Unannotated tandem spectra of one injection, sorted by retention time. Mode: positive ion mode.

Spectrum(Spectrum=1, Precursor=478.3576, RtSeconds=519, mz_array=[91.054, 95.086, 99.043, 101.059, 105.033, 149.059, 150.063, 152.067, 163.077, 195.141, 217.162, 218.198, 223.113, 281.243, 283.253, 286.091, 295.263, 296.208, 296.268, 331.265, 348.758, 396.079, 397.329, 398.330, 436.108, 459.378, 460.303, 476.371], intensity_array=[6, 7, 6, 6, 21, 53, 6, 9, 21, 6, 8, 6, 6, 15, 6, 6, 73, 6, 22, 8, 7, 8, 100, 17, 7, 6, 11, 6])

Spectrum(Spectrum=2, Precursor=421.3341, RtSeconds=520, mz_array=[107.075, 119.092, 133.084, 139.112, 149.051, 151.095, 152.098, 169.193, 171.137, 177.087, 180.147, 193.124, 217.159, 255.201, 257.247, 269.245, 282.240, 329.297, 339.284, 341.261, 399.783, 402.211, 403.376, 404.377, 405.383, 406.442, 419.313, 421.329], intensity_array=[1, 1, 5, 1, 1, 21, 5, 2, 1, 1, 1, 1, 4, 1, 1, 1, 2, 1, 1, 1, 1, 1, 12, 3, 2, 2, 2, 100])

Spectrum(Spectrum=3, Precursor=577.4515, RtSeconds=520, mz_array=[115.078, 115.110, 159.141, 173.153, 175.128, 214.152, 231.197, 233.177, 243.071, 248.251, 262.250, 270.221, 271.212, 272.215, 301.217, 337.098, 338.104, 365.139, 560.505, 561.495, 568.934, 569.429, 570.957, 571.396, 571.913, 572.407, 575.393, 577.445], intensity_array=[5, 9, 5, 19, 6, 6, 9, 10, 6, 6, 7, 6, 6, 6, 9, 8, 7, 6, 14, 7, 42, 26, 9, 16, 11, 11, 6, 100])

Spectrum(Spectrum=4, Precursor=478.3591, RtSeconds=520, mz_array=[99.043, 105.033, 146.073, 149.057, 149.127, 150.063, 163.075, 164.087, 166.088, 187.795, 193.124, 201.162, 207.028, 210.143, 214.964, 281.249, 282.248, 283.259, 295.262, 296.263, 314.313, 381.750, 397.328, 398.336, 437.340, 459.296, 475.396, 478.365], intensity_array=[6, 41, 8, 16, 6, 12, 44, 6, 7, 8, 7, 6, 6, 7, 8, 73, 14, 16, 33, 12, 6, 7, 100, 19, 8, 7, 10, 10])

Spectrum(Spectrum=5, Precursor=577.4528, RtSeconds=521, mz_array=[115.112, 117.090, 173.153, 185.134, 227.201, 231.195, 243.178, 269.719, 270.216, 298.738, 299.250, 309.227, 327.760, 328.260, 330.232, 337.104, 372.253, 560.503, 563.378, 568.932, 569.435, 569.931, 570.436, 570.949, 571.410, 571.913, 572.410, 577.446], intensity_array=[10, 7, 17, 5, 4, 8, 5, 7, 5, 8, 5, 4, 4, 4, 4, 5, 4, 10, 3, 39, 44, 16, 5, 5, 17, 16, 6, 100])

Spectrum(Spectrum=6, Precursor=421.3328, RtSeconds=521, mz_array=[95.049, 95.088, 107.081, 109.105, 135.080, 149.020, 151.099, 152.104, 170.925, 171.143, 184.883, 199.226, 211.171, 211.237, 237.220, 239.239, 282.257, 337.108, 339.119, 358.186, 377.342, 393.345, 402.345, 403.375, 404.380, 405.381, 405.432, 421.328], intensity_array=[3, 3, 3, 3, 3, 2, 6, 3, 3, 3, 2, 3, 2, 3, 3, 3, 3, 2, 3, 3, 2, 2, 5, 21, 4, 3, 2, 100])

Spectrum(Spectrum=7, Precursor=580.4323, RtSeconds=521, mz_array=[115.110, 117.093, 141.113, 173.155, 175.134, 214.156, 231.194, 233.174, 241.205, 269.722, 272.191, 301.217, 357.282, 371.239, 405.323, 560.513, 561.500, 568.930, 569.435, 569.928, 571.415, 571.909, 572.411, 573.401, 577.445, 577.947, 578.451, 580.425], intensity_array=[6, 7, 7, 19, 6, 8, 8, 7, 11, 12, 7, 6, 6, 9, 7, 9, 6, 45, 32, 18, 22, 11, 10, 7, 76, 65, 46, 100])

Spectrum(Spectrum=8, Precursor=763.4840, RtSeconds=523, mz_array=[93.066, 123.076, 131.088, 142.116, 175.133, 192.989, 193.116, 211.171, 213.169, 227.128, 246.828, 281.240, 283.246, 291.208, 311.268, 365.134, 366.140, 367.144, 421.327, 422.333, 423.328, 430.318, 503.287, 509.358, 759.544, 760.516, 760.557, 761.562], intensity_array=[5, 5, 5, 5, 5, 5, 5, 6, 4, 4, 5, 4, 8, 5, 5, 100, 26, 5, 83, 22, 11, 5, 5, 5, 6, 5, 8, 12])

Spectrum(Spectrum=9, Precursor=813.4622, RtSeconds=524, mz_array=[99.078, 111.081, 125.072, 133.015, 175.136, 190.097, 196.892, 217.198, 221.083, 241.048, 255.234, 265.137, 270.257, 289.106, 301.178, 337.119, 365.132, 366.140, 367.144, 471.308, 472.127, 472.309, 473.861, 480.334, 538.102, 541.317, 591.451, 810.591], intensity_array=[6, 8, 8, 7, 6, 6, 6, 6, 6, 7, 9, 6, 6, 6, 6, 6, 100, 24, 10, 34, 6, 24, 6, 6, 8, 6, 7, 6])

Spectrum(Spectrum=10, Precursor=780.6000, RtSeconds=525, mz_array=[107.966, 115.111, 173.152, 200.137, 210.092, 231.189, 233.180, 255.223, 261.185, 284.269, 335.191, 337.107, 338.113, 365.135, 366.140, 367.256, 463.369, 465.373, 466.381, 471.308, 696.842, 737.510, 777.624, 778.089, 778.533, 778.590, 778.634, 780.592], intensity_array=[11, 15, 28, 11, 11, 16, 10, 14, 10, 10, 11, 100, 29, 60, 22, 11, 11, 50, 36, 68, 12, 14, 18, 13, 18, 16, 15, 60])

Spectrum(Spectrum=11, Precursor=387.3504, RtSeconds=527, mz_array=[107.081, 121.103, 125.134, 137.132, 143.106, 145.119, 153.131, 153.155, 163.129, 167.179, 181.155, 195.172, 205.201, 207.215, 209.058, 209.188, 220.215, 222.232, 263.133, 269.247, 270.248, 270.303, 321.317, 322.317, 371.226, 385.297], intensity_array=[4, 4, 5, 7, 5, 6, 7, 5, 5, 5, 6, 5, 5, 11, 5, 6, 5, 5, 5, 100, 37, 6, 8, 4, 5, 4])

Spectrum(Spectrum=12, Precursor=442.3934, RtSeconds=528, mz_array=[109.100, 111.119, 115.077, 119.085, 125.092, 135.114, 142.080, 145.126, 151.110, 177.164, 189.174, 216.181, 217.192, 229.189, 233.183, 235.246, 245.225, 263.240, 273.256, 289.251, 295.248, 303.265, 306.682, 307.263, 308.265, 309.279, 341.312, 407.313], intensity_array=[13, 5, 6, 11, 6, 9, 5, 5, 5, 6, 6, 6, 13, 5, 7, 5, 11, 11, 5, 7, 6, 7, 5, 100, 13, 10, 6, 6])

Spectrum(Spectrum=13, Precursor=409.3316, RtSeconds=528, mz_array=[105.068, 107.966, 133.086, 149.133, 150.095, 163.070, 171.135, 189.002, 209.199, 217.189, 221.163, 223.145, 255.210, 339.104, 391.324, 397.370, 407.230, 407.307, 407.358, 409.331], intensity_array=[6, 7, 6, 5, 5, 5, 7, 6, 5, 7, 6, 7, 6, 6, 6, 5, 5, 8, 13, 100])

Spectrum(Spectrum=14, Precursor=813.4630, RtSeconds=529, mz_array=[365.135, 366.141, 367.144, 471.309, 472.309, 473.307, 810.657, 811.536, 811.671], intensity_array=[100, 20, 3, 55, 19, 4, 2, 2, 2])

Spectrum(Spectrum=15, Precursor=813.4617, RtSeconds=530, mz_array=[107.083, 115.073, 134.102, 177.091, 197.116, 202.159, 217.176, 233.173, 290.213, 334.259, 365.136, 366.138, 367.145, 368.140, 369.141, 406.318, 453.782, 453.816, 471.306, 472.309, 473.311, 497.322, 501.905, 768.253, 774.532, 793.629, 810.695, 811.655], intensity_array=[6, 5, 4, 4, 4, 4, 4, 3, 4, 3, 100, 33, 9, 3, 4, 3, 5, 3, 67, 39, 5, 6, 4, 4, 5, 5, 5, 5])

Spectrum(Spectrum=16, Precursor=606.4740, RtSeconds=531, mz_array=[99.049, 115.110, 117.090, 137.130, 150.134, 161.136, 173.157, 175.130, 203.183, 243.186, 269.720, 286.175, 298.777, 363.107, 366.134, 371.235, 407.313, 423.358, 493.358, 549.420, 597.949, 598.462, 598.957, 599.959, 600.904, 604.108, 604.558, 606.467], intensity_array=[5, 6, 8, 5, 5, 5, 7, 6, 5, 5, 9, 7, 6, 5, 9, 5, 5, 8, 5, 5, 25, 23, 14, 5, 5, 6, 6, 100])

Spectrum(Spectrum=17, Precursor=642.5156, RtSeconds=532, mz_array=[93.070, 95.084, 105.064, 107.085, 122.099, 124.082, 155.148, 166.129, 168.134, 186.148, 210.149, 240.155, 257.037, 258.168, 289.218, 297.263, 298.223, 309.181, 321.938, 398.191, 411.362, 470.409, 497.310, 605.216, 639.422, 639.509, 640.457, 642.507], intensity_array=[3, 3, 3, 3, 4, 3, 3, 3, 3, 4, 4, 8, 3, 8, 3, 3, 3, 4, 3, 3, 5, 6, 3, 3, 5, 4, 4, 100])

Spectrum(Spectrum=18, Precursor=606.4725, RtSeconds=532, mz_array=[115.111, 116.116, 149.093, 173.153, 175.137, 181.081, 207.131, 233.177, 270.222, 289.241, 291.213, 298.734, 300.226, 302.223, 327.760, 356.772, 357.280, 423.371, 597.956, 598.458, 598.955, 600.429, 600.934, 601.444, 603.416, 604.441, 604.548, 606.464], intensity_array=[9, 5, 3, 19, 5, 4, 4, 5, 3, 5, 5, 9, 3, 4, 6, 4, 9, 6, 37, 15, 10, 4, 10, 5, 3, 9, 5, 100])

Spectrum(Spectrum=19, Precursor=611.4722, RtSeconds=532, mz_array=[109.100, 115.114, 119.085, 121.103, 135.117, 173.153, 175.144, 214.156, 231.194, 241.189, 243.176, 265.249, 272.206, 289.240, 295.229, 337.115, 347.274, 423.360, 424.363, 425.364, 487.319, 579.458, 600.911, 600.947, 601.452, 608.940, 609.442, 609.945], intensity_array=[14, 13, 13, 11, 15, 23, 12, 22, 24, 11, 17, 12, 14, 15, 21, 13, 19, 100, 34, 11, 13, 13, 13, 11, 11, 27, 19, 19])

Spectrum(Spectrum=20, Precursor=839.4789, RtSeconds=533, mz_array=[95.047, 131.068, 161.128, 183.211, 228.831, 245.038, 255.061, 283.253, 323.260, 335.202, 335.249, 365.135, 366.140, 367.136, 389.231, 438.295, 497.322, 498.326, 500.365, 510.445, 512.406, 552.383, 559.350, 713.990, 836.577, 836.677, 837.547, 837.669], intensity_array=[4, 4, 3, 3, 3, 3, 4, 4, 4, 4, 4, 100, 44, 5, 3, 4, 85, 40, 3, 5, 3, 3, 3, 4, 4, 5, 4, 3])

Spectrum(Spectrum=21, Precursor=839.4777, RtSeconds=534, mz_array=[135.117, 158.963, 161.091, 177.091, 242.074, 259.008, 265.153, 269.170, 269.258, 283.159, 365.138, 366.137, 367.136, 399.127, 404.304, 418.354, 483.890, 490.284, 497.141, 497.323, 497.516, 498.328, 498.397, 499.337, 610.397, 693.387, 693.466, 775.578], intensity_array=[3, 3, 3, 3, 3, 3, 3, 3, 3, 3, 100, 15, 5, 3, 3, 5, 3, 3, 4, 82, 3, 18, 3, 10, 3, 3, 3, 4])

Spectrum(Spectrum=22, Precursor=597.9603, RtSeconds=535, mz_array=[117.087, 173.155, 175.132, 231.197, 233.177, 233.214, 251.180, 269.721, 272.197, 278.226, 289.234, 295.189, 298.739, 301.209, 301.724, 305.208, 317.168, 327.753, 356.786, 357.285, 405.327, 424.343, 482.369, 562.505, 579.428, 594.479, 595.493, 597.954], intensity_array=[24, 94, 21, 43, 29, 16, 18, 26, 35, 21, 32, 28, 60, 29, 18, 23, 42, 22, 16, 25, 17, 16, 19, 20, 20, 18, 25, 100])

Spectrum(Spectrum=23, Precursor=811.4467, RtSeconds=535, mz_array=[129.057, 155.127, 175.015, 217.083, 221.083, 226.132, 233.189, 255.231, 256.222, 283.264, 337.015, 337.105, 338.109, 339.128, 365.129, 375.282, 497.323, 498.325, 499.335, 507.364, 573.404, 611.503, 670.298, 686.446, 771.745, 794.582, 808.704, 809.706], intensity_array=[4, 4, 4, 4, 5, 4, 4, 10, 4, 7, 5, 68, 17, 5, 8, 5, 100, 34, 20, 4, 8, 5, 4, 4, 5, 4, 5, 6])

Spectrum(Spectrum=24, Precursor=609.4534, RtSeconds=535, mz_array=[115.112, 117.091, 173.153, 174.159, 175.131, 231.194, 233.177, 243.177, 269.720, 289.234, 298.741, 299.241, 301.218, 311.218, 327.760, 371.240, 597.954, 598.457, 598.959, 600.437, 600.932, 601.431, 601.929, 606.399, 606.468, 606.969, 607.470, 609.447], intensity_array=[10, 5, 18, 4, 4, 9, 3, 3, 6, 5, 8, 3, 3, 3, 4, 3, 23, 19, 7, 16, 11, 3, 3, 3, 59, 66, 32, 100])

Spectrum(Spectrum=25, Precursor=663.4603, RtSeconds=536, mz_array=[101.057, 132.094, 177.094, 197.135, 251.048, 252.052, 270.251, 271.242, 301.219, 327.077, 328.081, 360.263, 373.217, 383.138, 383.205, 384.149, 439.203, 440.208, 441.215, 495.261, 539.057, 551.324, 607.390, 608.390, 658.143, 659.500, 661.474, 663.451], intensity_array=[9, 9, 9, 9, 16, 9, 13, 9, 9, 78, 18, 9, 9, 83, 11, 25, 92, 13, 13, 14, 9, 15, 52, 11, 10, 9, 11, 100])

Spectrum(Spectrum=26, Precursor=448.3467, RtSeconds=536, mz_array=[105.033, 123.047, 177.091, 178.094, 185.137, 195.122, 225.095, 249.160, 254.147, 269.242, 275.272, 299.197, 309.276, 310.280, 348.331, 365.129, 410.074, 420.227, 426.170, 428.355, 431.379, 433.196, 437.163, 446.374], intensity_array=[27, 7, 100, 19, 6, 6, 5, 6, 6, 6, 5, 6, 42, 23, 5, 10, 6, 10, 8, 4, 5, 6, 7, 7])

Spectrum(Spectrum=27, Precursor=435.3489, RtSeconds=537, mz_array=[97.082, 127.153, 133.093, 135.119, 149.022, 163.146, 167.145, 180.981, 195.119, 239.156, 249.204, 251.082, 262.266, 282.273, 298.963, 326.155, 342.872, 365.139, 377.300, 391.346, 392.352, 401.363, 414.374, 419.323, 419.380, 421.349, 433.301, 435.344], intensity_array=[6, 5, 4, 4, 6, 4, 4, 4, 5, 6, 4, 5, 5, 4, 4, 4, 4, 4, 4, 3, 5, 4, 4, 4, 5, 4, 7, 100])

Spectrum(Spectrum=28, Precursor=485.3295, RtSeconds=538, mz_array=[95.045, 113.093, 118.988, 140.841, 141.116, 157.100, 203.186, 216.954, 221.962, 232.263, 269.908, 271.229, 284.020, 306.327, 387.115, 441.297, 442.296, 447.308, 465.368, 466.265, 469.376], intensity_array=[41, 59, 46, 54, 100, 43, 48, 41, 48, 43, 43, 46, 48, 48, 41, 46, 30, 43, 59, 59, 54])

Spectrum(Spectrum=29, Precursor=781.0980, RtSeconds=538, mz_array=[115.112, 117.092, 118.124, 166.119, 173.154, 174.132, 200.131, 231.198, 233.171, 255.231, 337.102, 365.135, 366.138, 445.312, 466.372, 654.338, 752.511, 764.589, 764.658, 767.558, 777.473, 777.577, 778.047, 778.277, 778.627, 779.506, 779.552, 781.093], intensity_array=[7, 7, 5, 5, 19, 6, 6, 7, 7, 6, 8, 20, 11, 7, 7, 6, 6, 6, 6, 6, 7, 8, 6, 7, 9, 12, 11, 100])

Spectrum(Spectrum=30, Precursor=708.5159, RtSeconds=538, mz_array=[133.084, 163.073, 173.060, 225.059, 236.157, 238.158, 251.045, 261.150, 269.250, 299.090, 307.108, 327.078, 337.101, 361.242, 365.134, 366.139, 383.140, 384.144, 416.286, 439.201, 440.205, 495.267, 663.452, 664.462, 665.488, 669.456, 691.566, 708.517], intensity_array=[7, 6, 7, 7, 8, 7, 10, 7, 10, 7, 7, 16, 7, 7, 100, 43, 45, 7, 7, 43, 19, 20, 46, 20, 8, 9, 8, 36])

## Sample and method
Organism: Homo sapiens
Mass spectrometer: maXis
Material: skin swab
Project: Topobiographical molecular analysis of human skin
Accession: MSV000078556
